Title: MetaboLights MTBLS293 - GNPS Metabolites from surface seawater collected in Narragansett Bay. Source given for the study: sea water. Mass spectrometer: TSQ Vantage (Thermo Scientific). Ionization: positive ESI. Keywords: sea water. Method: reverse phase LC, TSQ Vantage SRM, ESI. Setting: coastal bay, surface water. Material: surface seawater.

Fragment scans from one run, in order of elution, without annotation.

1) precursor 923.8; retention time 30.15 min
large, >10%: 923.6
small, <10%: 319.3, 361.2, 592.0, 639.6, 640.4, 641.6, 650.6, 718.7, 743.6, 770.9, 803.2, 807.2, 812.5, 854.6, 863.3, 877.1, 905.2

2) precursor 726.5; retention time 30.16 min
large, >10%: 378.9, 425.3, 430.9, 447.4, 448.9, 463.8, 476.1, 515.6, 567.1, 590.6, 595.3, 606.4, 658.0, 658.5, 679.8, 708.7, 717.3, 726.8

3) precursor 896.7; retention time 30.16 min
large, >10%: 613.4, 639.4, 896.6
small, <10%: 319.3, 359.3, 486.7, 597.7, 612.2, 641.6, 692.5, 811.3, 814.6, 822.8, 827.8, 835.7, 836.6, 841.6, 878.1

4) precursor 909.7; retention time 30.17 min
large, >10%: 539.5, 597.6, 612.4, 613.4, 653.5
small, <10%: 320.2, 409.3, 598.7, 614.2, 614.7, 625.6, 627.3, 639.6, 669.4, 820.4, 849.8, 850.5, 909.8

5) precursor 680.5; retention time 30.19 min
large, >10%: 662.3, 663.3
small, <10%: 312.2, 313.6, 383.6, 443.3, 522.6, 559.6, 564.1, 594.7, 598.7, 599.3, 605.7, 612.6, 619.3, 620.4, 633.9, 680.2

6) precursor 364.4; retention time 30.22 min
large, >10%: 163.1, 196.2, 210.2, 247.2, 252.2, 265.2, 282.2, 308.3, 364.3
small, <10%: 135.0, 149.1, 168.1, 177.0, 182.0, 224.3, 266.2, 280.4, 294.3

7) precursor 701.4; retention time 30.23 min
large, >10%: 430.8, 491.5, 566.6, 567.3, 582.3, 589.7, 591.3, 601.3, 632.3, 656.5, 684.2, 701.3
small, <10%: 422.3, 501.4, 585.9, 593.4, 634.7, 670.3

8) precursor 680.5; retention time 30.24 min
large, >10%: 280.1, 415.5, 425.4, 488.3, 502.6, 561.1, 565.1, 567.6, 599.4, 600.0, 621.1, 621.7, 625.4, 635.9, 636.4, 653.0, 663.3, 664.3

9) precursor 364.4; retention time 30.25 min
large, >10%: 182.2, 196.2, 210.1, 224.1, 238.3, 247.3, 252.3, 265.4, 266.2, 282.3, 283.2, 284.3, 294.3, 308.2, 364.4
small, <10%: 248.1, 309.3, 322.2

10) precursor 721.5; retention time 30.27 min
large, >10%: 661.4, 721.6
small, <10%: 313.3, 343.4, 349.4, 379.4, 500.9, 517.0, 537.4, 542.4, 551.9, 601.3, 617.3, 652.6, 653.3, 674.6, 677.6, 703.4

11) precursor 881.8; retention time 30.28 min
large, >10%: 577.6, 599.4, 603.3, 625.5, 746.4, 836.3, 839.8
small, <10%: 332.4, 585.1, 600.5, 620.3, 626.5, 666.7, 678.4, 692.9, 722.2, 730.5, 822.3

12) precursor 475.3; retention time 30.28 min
large, >10%: 457.4, 475.4
small, <10%: 296.1, 308.1, 321.2, 357.0, 378.0, 392.2, 394.1, 407.2, 414.3, 415.2, 431.5, 432.2, 433.3, 439.5, 456.2, 458.3

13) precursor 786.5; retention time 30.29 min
large, >10%: 415.1, 469.4, 488.9, 489.5, 501.6, 515.1, 529.4, 531.7, 560.4, 607.0, 610.8, 663.4, 670.7, 680.3, 704.6, 718.6, 728.4, 786.3

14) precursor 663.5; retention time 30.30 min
large, >10%: 551.2, 552.2, 607.3, 608.2
small, <10%: 495.4, 496.2, 605.6, 646.4

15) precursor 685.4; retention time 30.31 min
large, >10%: 303.2, 430.1, 509.3, 513.4, 523.3, 550.6, 560.5, 568.6, 582.2, 607.2, 618.6, 619.2, 627.4, 651.0, 659.7, 660.6, 668.5, 669.6

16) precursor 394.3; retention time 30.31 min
large, >10%: 281.1, 282.2, 376.1, 394.2
small, <10%: 187.0, 248.2, 267.1, 274.1, 286.8, 310.2, 313.1, 319.3, 322.2, 334.2, 336.1, 348.0, 349.1, 353.3

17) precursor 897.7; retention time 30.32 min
large, >10%: 319.2, 321.3, 613.5, 615.5, 641.4
small, <10%: 478.5, 501.5, 597.6, 599.5, 614.7, 616.2, 616.8, 629.7, 642.5, 825.0, 880.0, 880.9, 897.5

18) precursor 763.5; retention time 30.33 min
large, >10%: 363.4, 393.2, 423.1, 459.6, 490.8, 626.6, 643.4, 647.3, 651.3, 703.4, 710.0, 719.6, 733.9, 763.6
small, <10%: 427.0, 596.1, 694.6, 745.4

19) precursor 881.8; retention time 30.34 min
large, >10%: 881.6
small, <10%: 480.2, 578.2, 579.6, 587.3, 593.8, 599.7, 625.3, 701.3, 729.0, 746.0, 761.3, 813.4, 821.6, 863.3

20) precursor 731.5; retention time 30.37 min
large, >10%: 279.2, 306.3, 458.7, 515.7, 578.7, 591.3, 606.7, 610.3, 611.6, 636.6, 659.7, 663.5, 671.5, 685.3, 687.4, 695.2, 703.3, 713.7

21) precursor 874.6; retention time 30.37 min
large, >10%: 874.6
small, <10%: 575.4, 589.2, 616.4, 617.8, 632.7, 637.3, 642.6, 669.7, 701.7, 737.1, 738.8, 767.8, 769.8, 814.0, 816.2, 844.0, 851.4

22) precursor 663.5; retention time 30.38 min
large, >10%: 552.2, 553.1, 605.3, 608.2, 609.3
small, <10%: 361.3, 466.5, 496.3, 497.3, 512.7, 528.8, 545.5, 551.2, 596.8, 599.5, 607.1, 647.2, 648.4

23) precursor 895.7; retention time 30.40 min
large, >10%: 895.5, 896.1
small, <10%: 319.2, 593.5, 775.7, 777.1, 835.6, 837.8, 848.8, 877.1

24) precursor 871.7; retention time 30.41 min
large, >10%: 871.7
small, <10%: 319.4, 320.3, 384.7, 438.4, 573.6, 588.6, 589.4, 593.4, 613.5, 614.4, 615.6, 635.8, 659.3, 685.7, 786.3, 813.6, 853.3

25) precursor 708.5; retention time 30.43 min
large, >10%: 607.5, 663.3
small, <10%: 446.9, 473.9, 572.7, 582.1, 609.2, 626.3, 636.5, 640.6, 648.4, 663.8, 664.8, 665.3, 708.6

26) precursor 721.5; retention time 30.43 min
large, >10%: 394.8, 430.2, 467.0, 602.4, 604.0, 606.7, 640.2, 652.6, 654.5, 661.5, 662.3, 663.0, 663.6, 675.9, 689.7, 704.2, 705.1, 721.4

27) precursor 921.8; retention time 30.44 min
large, >10%: 861.7, 921.6
small, <10%: 277.9, 319.0, 575.4, 638.7, 639.4, 640.9, 647.5, 659.1, 671.5, 693.4, 758.8, 801.9, 847.4, 854.3, 898.8, 904.0

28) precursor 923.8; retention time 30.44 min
large, >10%: 319.2, 321.3, 516.9, 601.7, 624.7, 635.4, 639.3, 640.3, 641.4, 641.9, 667.6, 736.5, 788.6
small, <10%: 319.8, 808.6, 812.8, 848.1, 906.6

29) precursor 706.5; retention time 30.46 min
large, >10%: 662.7, 663.3
small, <10%: 298.0, 495.2, 498.3, 533.9, 535.6, 538.8, 570.4, 572.3, 607.3, 615.3, 624.5, 642.5, 646.5, 648.3, 664.0, 706.2

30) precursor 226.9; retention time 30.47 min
large, >10%: 90.8, 158.9
small, <10%: 119.3, 156.1, 163.7, 180.9, 184.9, 227.2
